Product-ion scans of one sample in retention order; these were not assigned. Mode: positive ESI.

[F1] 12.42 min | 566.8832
158.965,41|226.952,100|227.953,10|294.938,34
362.927,64|430.916,50|498.899,17|525.427,16
564.605,14|565.336,16

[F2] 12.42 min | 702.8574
158.965,24|159.970,9|226.951,80|235.139,7
362.927,30|430.915,100|498.900,15|566.890,29
699.389,8|702.858,9

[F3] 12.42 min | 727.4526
226.951,9|252.880,7|362.929,6|514.844,7
524.828,7|685.433,28|686.440,8|690.126,8
725.483,11|727.463,100

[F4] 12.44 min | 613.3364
122.094,12|158.962,12|184.113,8|226.949,16
355.080,10|440.869,8|610.334,9|610.993,8
611.344,17|613.339,100

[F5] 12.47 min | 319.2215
91.054,7|184.886,8|197.017,6|203.909,8
204.951,9|249.913,7|271.111,9|317.121,13
317.210,6|319.225,100

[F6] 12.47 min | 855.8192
121.104,28|226.952,100|243.941,58|265.960,41
295.935,24|362.923,27|466.539,31|719.849,25
775.530,24|787.833,24

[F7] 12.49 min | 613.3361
122.093,9|226.952,34|294.939,10|338.975,9
408.948,11|546.149,10|576.400,11|610.661,18
611.392,16|613.340,100

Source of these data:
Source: Cyanobacteria
Mass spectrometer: maXis
Preparation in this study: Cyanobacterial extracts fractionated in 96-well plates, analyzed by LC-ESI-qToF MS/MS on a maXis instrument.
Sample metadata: method: LC-ESI-qToF MS/MS, maXis
Project: Cyanobacteria
